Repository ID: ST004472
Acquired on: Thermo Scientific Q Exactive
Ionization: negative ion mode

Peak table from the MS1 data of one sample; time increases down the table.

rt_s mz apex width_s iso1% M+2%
441 596.496 1.9e5 33 - -
441 597.494 1.8e5 31 - -
441 622.998 1.6e5 23 - -
441 447.319 1.5e5 28 - -
441 514.994 1.5e5 31 - -
441 405.992 1.4e5 31 - -
441 730.003 1.4e5 19 42 79
441 766.669 1.3e5 31 - -
441 463.655 1.2e5 33 - -
441 767.335 1.1e5 31 - -
441 594.499 1.1e5 34 - -
441 872.009 1.0e5 28 - -
441 675.669 9.8e4 13 - -
441 834.677 9.2e4 19 - -
441 483.320 8.5e4 26 - -
441 693.669 6.1e4 31 - -
441 626.992 5.9e4 37 - -
441 478.660 5.9e4 24 - -
441 497.992 5.7e4 23 - -
441 566.999 5.6e4 21 - -
441 748.999 4.6e4 14 - -
441 876.669 4.5e4 17 - -
441 511.999 4.2e4 24 - -
442 517.989 4.3e5 31 - -
442 837.340 2.7e5 33 - -
442 516.991 2.6e5 28 - -
442 783.006 2.1e5 31 51 -
442 784.337 1.9e5 31 - -
442 783.671 1.9e5 29 - -
442 518.655 1.5e5 21 - -
442 140.922 1.3e5 23 - -
442 142.918 1.2e5 20 - -
442 70.927 1.2e5 23 - -
442 782.340 1.2e5 29 - -
442 802.004 1.2e5 28 - -
442 800.674 1.1e5 30 - -
442 408.655 1.0e5 30 - -
442 730.668 1.0e5 28 - -
442 659.997 1.0e5 30 - -
442 786.334 9.9e4 24 - -
442 554.656 9.7e4 29 - -
442 599.492 9.5e4 31 - -
442 195.888 9.3e4 20 - -
442 804.001 9.0e4 33 - -
442 87.946 9.0e4 19 - -
442 72.923 8.7e4 19 - -
442 357.482 8.3e4 30 - -
442 835.509 7.5e4 17 - -
442 193.892 7.1e4 17 - -
442 749.667 6.6e4 13 - -
442 841.334 6.6e4 36 - -
442 468.980 6.5e4 31 - -
442 607.661 6.4e4 20 - -
442 732.665 6.3e4 27 - -
442 764.007 6.3e4 37 - -
442 585.997 5.9e4 11 - -
442 349.996 5.7e4 70 - -
442 819.672 5.5e4 10 - -
442 917.510 5.4e4 10 - -
442 350.995 5.4e4 23 - -
444 178.949 1.4e5 41 - -
444 839.503 7.6e4 33 67 -
444 623.330 5.9e4 27 - -
444 440.482 5.5e4 28 - -
445 542.494 1.4e5 30 - -
445 70.965 1.3e5 31 - -
445 143.027 1.3e5 31 - -
445 141.029 1.2e5 19 - -
445 587.330 1.2e5 17 - -
445 640.999 1.1e5 29 - -
445 196.063 8.8e4 20 - -
445 643.660 7.9e4 21 - -
445 891.007 7.3e4 20 - -
445 944.677 6.2e4 26 184 -
445 273.484 5.8e4 23 - -
445 977.349 4.2e4 10 - -
446 694.002 4.3e5 30 - -
446 488.492 3.4e5 33 - -
446 277.478 1.8e5 31 - -
446 274.483 1.7e5 31 - -
446 659.331 1.4e5 26 - -
446 677.000 1.2e5 34 42 -
446 569.994 1.2e5 31 - -
446 190.054 1.1e5 6 - -
446 836.508 1.0e5 23 - -
446 661.328 9.3e4 30 - -
446 658.000 9.0e4 28 - -
446 787.000 8.8e4 31 - -
446 330.980 8.4e4 30 - -
446 604.996 8.4e4 30 - -
446 499.989 8.3e4 28 - -
446 356.483 7.7e4 34 - -
446 698.661 7.5e4 30 - -
446 392.318 7.4e4 26 - -
446 927.009 7.1e4 31 - -
446 567.998 7.1e4 37 - -
446 355.484 6.4e4 27 - -
446 572.990 6.1e4 26 - -
446 799.342 5.7e4 14 - -
446 387.479 4.0e4 13 - -
448 692.670 1.9e5 30 - -
448 461.658 9.1e4 28 - -
448 781.009 8.4e4 27 - -
448 691.339 5.3e4 39 - -
448 821.004 4.5e4 13 - -
449 502.319 8.8e4 16 - -
449 731.334 8.4e4 26 - -
449 164.035 8.3e4 16 - -
449 379.490 5.2e4 27 - -
449 146.028 5.0e4 6 - -
449 462.489 4.7e4 11 - -
451 500.322 4.1e5 31 - -
451 552.659 2.1e5 30 - -
451 443.990 2.0e5 30 - -
451 519.986 1.6e5 31 - -
451 641.664 1.4e5 30 - -
451 462.324 1.3e5 27 - -
451 692.005 1.2e5 33 - -
451 411.318 1.1e5 27 - -
451 695.000 9.1e4 30 - -
451 549.996 8.1e4 29 - -
451 231.992 8.0e4 6 - -
451 639.667 7.9e4 21 - -
451 606.328 7.6e4 33 - -
451 606.994 7.2e4 28 - -
451 870.678 6.9e4 11 - -
451 500.655 6.3e4 24 - -
451 945.510 6.0e4 14 - -
451 198.970 5.8e4 39 - -
451 534.325 4.6e4 13 - -
451 676.001 4.6e4 11 - -
452 491.488 3.5e5 31 - -
452 444.656 2.6e5 30 - -
452 465.985 2.3e5 31 - -
452 517.324 2.3e5 30 - -
452 426.323 2.2e5 30 - -
452 481.988 1.6e5 27 - -
452 412.982 1.3e5 31 - -
452 550.662 1.3e5 30 - -
452 142.918 1.2e5 19 - -
452 140.923 1.2e5 19 - -
452 70.927 1.2e5 11 - -
452 443.324 1.1e5 30 - -
452 479.326 9.4e4 30 - -
452 87.946 9.0e4 17 - -
452 195.889 8.9e4 17 - -
452 447.984 7.8e4 26 - -
452 842.000 6.7e4 34 - -
452 892.007 5.0e4 24 - -
452 467.982 4.6e4 9 - -
454 438.485 2.2e5 31 - -
454 543.492 1.5e5 31 - -
454 874.006 1.1e5 30 - -
454 329.981 9.5e4 31 - -
454 786.001 8.6e4 9 - -
454 605.663 8.3e4 26 - -
454 768.001 8.2e4 31 - -
454 622.665 7.9e4 21 - -
454 586.663 7.5e4 24 - -
454 193.893 7.3e4 17 - -
454 657.335 7.1e4 21 - -
454 980.011 7.0e4 26 - -
454 604.332 6.8e4 16 - -
454 327.984 5.5e4 28 - -
454 589.326 4.5e4 14 - -
454 917.510 4.5e4 9 - -
455 146.967 3.8e5 33 - -
455 426.988 2.9e5 28 - -
455 276.480 2.8e5 30 - -
455 352.989 2.7e5 31 - -
455 434.491 2.3e5 31 - -
455 516.658 2.2e5 28 - -
455 300.984 2.1e5 28 - -
455 551.994 2.1e5 31 - -
455 553.991 2.1e5 24 - -
455 380.489 2.0e5 31 - -
455 568.996 1.5e5 30 - -
455 333.477 1.5e5 31 - -
455 785.668 1.3e5 28 - -
455 413.980 1.3e5 31 - -
455 496.328 1.2e5 31 - -
455 518.988 1.2e5 31 71 -
455 278.477 9.5e4 33 - -
455 729.337 9.3e4 34 - -
455 129.940 9.0e4 28 - -
455 678.997 8.7e4 36 - -
455 837.672 8.6e4 26 - -
455 231.953 8.5e4 37 - -
455 588.661 8.1e4 27 - -
455 216.981 7.7e4 7 - -
455 927.674 7.5e4 33 - -
455 555.322 6.9e4 23 - -
455 249.978 6.0e4 17 - -
455 392.984 5.6e4 23 - -
455 465.652 4.6e4 13 - -
455 729.004 4.4e4 9 - -
455 463.488 4.0e4 13 - -
456 110.917 4.1e5 31 - -
456 302.981 3.7e5 30 - -
456 252.974 3.7e5 33 - -
456 427.654 3.4e5 30 - -
456 496.993 3.0e5 28 - -
456 428.320 3.0e5 30 - -
456 551.328 1.8e5 30 - -
456 304.978 1.7e5 30 - -
456 439.483 1.5e5 30 - -
456 409.321 1.4e5 28 - -
456 410.652 1.4e5 28 - -
456 544.491 1.3e5 33 - -
456 425.657 1.3e5 28 - -
456 482.654 1.2e5 31 - -
456 459.994 1.2e5 31 - -
456 642.995 1.2e5 26 - -
456 874.672 8.1e4 36 - -
456 141.973 7.9e4 31 - -
456 675.003 7.6e4 21 - -
456 764.672 7.5e4 36 - -
456 696.997 7.0e4 26 - -
456 430.316 6.7e4 31 - -
456 112.999 6.6e4 43 - -
456 180.947 6.5e4 41 - -
456 232.925 5.2e4 33 - -
456 603.665 4.8e4 13 - -
458 410.985 4.2e5 31 - -
458 693.336 3.3e5 30 21 -
458 696.664 3.1e5 31 - -
458 445.322 2.9e5 30 - -
458 500.988 2.6e5 33 - -
458 480.657 2.4e5 27 - -
458 837.007 2.4e5 31 52 -
458 697.330 2.3e5 30 - -
458 445.987 2.3e5 30 - -
458 446.653 2.3e5 31 - -
458 428.985 2.0e5 33 - -
458 785.003 1.9e5 30 - -
458 481.323 1.8e5 28 - -
458 501.653 1.7e5 27 - -
458 479.991 1.7e5 28 - -
458 515.327 1.7e5 27 - -
458 307.974 1.5e5 31 - -
458 429.651 1.5e5 29 - -
458 697.996 1.5e5 29 - -
458 658.666 1.4e5 28 - -
458 222.077 1.4e5 7 - -
458 406.991 1.3e5 31 - -
458 765.338 1.1e5 13 - -
458 514.661 1.1e5 28 - -
458 766.003 1.1e5 28 - -
458 660.662 1.1e5 14 - -
458 838.505 1.1e5 31 - -
458 676.334 1.0e5 28 - -
458 545.490 1.0e5 31 - -
458 433.492 9.8e4 30 - -
458 946.008 9.4e4 33 - -
458 800.008 9.0e4 29 - -
458 143.970 8.9e4 33 - -
458 486.495 8.1e4 31 - -
458 201.967 8.0e4 34 - -
458 182.002 7.5e4 49 - -
458 391.653 7.3e4 26 - -
458 803.336 7.3e4 27 - -
458 254.971 6.8e4 36 - -
458 661.993 6.7e4 7 - -
458 495.662 6.2e4 27 - -
458 331.978 5.8e4 27 - -
458 838.338 5.6e4 13 - -
458 839.670 5.3e4 10 - -
458 819.006 5.0e4 20 - -
458 358.480 4.2e4 9 - -
458 593.500 4.1e4 19 - -
459 158.082 2.8e5 11 - -
459 329.093 2.0e5 10 - -
459 159.085 1.5e5 33 - -
459 176.952 1.1e5 39 - -
459 801.339 1.0e5 33 - -
459 144.066 9.2e4 14 - -
459 840.669 9.1e4 13 98 -
459 871.344 6.7e4 34 - -
459 945.342 6.1e4 26 - -
459 233.950 5.7e4 50 - -
461 108.029 9.5e4 43 - -
461 197.958 6.7e4 31 - -
461 235.006 5.3e4 46 - -
461 350.994 4.1e4 10 - -
462 198.954 2.7e5 39 - -
462 258.921 1.4e5 41 - -
462 276.932 8.3e4 36 - -
462 237.003 7.6e4 37 - -
462 183.999 6.6e4 56 - -
462 139.007 6.5e4 6 - -
462 79.939 5.8e4 6 - -
462 145.050 5.3e4 41 - -
462 157.062 4.6e4 10 - -
464 77.015 2.6e5 63 - -
464 179.038 2.3e5 6 - -
464 312.908 1.0e5 46 - -
464 200.931 6.2e4 36 - -
464 314.905 5.5e4 29 - -
464 110.899 5.0e4 13 - -
464 198.934 4.2e4 14 - -
465 210.931 2.5e5 58 - -
465 252.941 9.5e4 13 - -
465 130.889 9.4e4 13 - -
465 219.175 9.1e4 121 - -
465 146.867 9.0e4 36 - -
465 108.902 8.1e4 26 - -
465 132.954 7.4e4 50 - -
465 209.934 6.9e4 54 - -
465 131.035 6.7e4 78 - -
465 286.912 6.1e4 7 - -
465 365.011 5.8e4 12 - -
465 174.964 5.2e4 9 - -
465 254.938 4.0e4 10 - -
466 96.922 1.8e5 57 - -
466 130.957 1.8e5 53 - -
466 158.871 1.1e5 7 - -
466 128.892 9.3e4 16 - -
466 158.061 7.2e4 61 - -
466 160.867 6.3e4 7 - -
466 222.968 6.0e4 13 - -
466 162.842 5.6e4 16 - -
466 192.958 4.7e4 87 - -
466 321.102 4.5e4 7 - -
466 285.182 4.3e4 11 - -
466 211.084 4.0e4 20 - -
468 96.970 3.6e5 87 - -
468 330.919 3.3e5 23 20 40
468 220.971 1.5e5 25 - -
468 323.011 1.5e5 13 - -
468 111.020 1.2e5 27 - -
468 88.004 1.1e5 59 - -
468 144.869 1.0e5 23 - -
468 152.035 6.3e4 122 - -
468 222.990 6.2e4 7 - -
468 303.083 5.5e4 9 - -
468 300.968 5.4e4 17 - -
468 273.047 5.3e4 14 - -
468 110.025 5.3e4 16 - -
468 132.993 5.1e4 19 - -
468 263.114 4.8e4 6 - -
468 168.044 4.2e4 10 - -
469 150.056 4.5e5 19 7 -
469 173.004 4.4e5 56 - -
469 74.024 4.4e5 29 - -
469 87.045 4.2e5 140 - -
469 187.039 4.0e5 16 - -
469 128.999 3.7e5 23 - -
469 220.031 3.7e5 22 - -
469 306.058 3.2e5 6 - -
469 155.911 2.9e5 13 14 71
469 287.034 2.9e5 10 - -
469 195.088 2.9e5 10 - -
469 276.978 2.8e5 13 15 40
469 207.047 2.7e5 51 - -
469 130.996 2.5e5 19 - -
469 116.972 2.4e5 86 - -
469 233.045 2.3e5 14 - -
469 188.023 2.2e5 13 - -
469 329.081 2.1e5 7 - -
469 123.048 2.0e5 38 - -
469 166.051 1.8e5 22 - -
469 263.063 1.7e5 13 - -
469 175.001 1.6e5 53 - -
469 189.036 1.5e5 14 - -
469 98.967 1.5e5 79 - -
469 138.056 1.3e5 19 - -
469 206.040 1.2e5 17 - -
469 186.040 1.2e5 9 - -
469 227.023 1.1e5 22 - -
469 209.057 8.9e4 10 - -
469 375.114 8.3e4 11 - -
469 118.969 8.0e4 84 - -
469 329.922 7.6e4 23 - -
469 213.051 7.5e4 29 - -
469 122.025 7.5e4 87 - -
469 286.038 7.1e4 9 - -
469 291.013 7.0e4 11 - -
469 275.981 6.9e4 11 - -
469 223.038 6.1e4 17 - -
469 217.030 6.1e4 16 - -
469 242.078 5.6e4 26 - -
469 265.037 5.5e4 9 - -
469 213.017 5.4e4 20 - -
469 111.031 5.0e4 30 - -
469 220.929 5.0e4 11 - -
469 328.085 5.0e4 12 - -
469 204.046 4.6e4 52 - -
469 137.986 4.5e4 26 - -
469 217.062 4.5e4 38 - -
469 159.905 4.4e4 9 - -
469 371.105 4.4e4 30 - -
469 92.025 4.3e4 81 - -
469 172.098 4.3e4 54 - -
469 160.040 4.3e4 51 - -
469 265.060 4.3e4 10 - -
469 231.065 4.2e4 10 - -
469 211.036 4.1e4 27 - -
469 226.013 3.9e4 22 - -
471 125.899 4.3e5 35 - -
471 223.029 3.3e5 22 - -
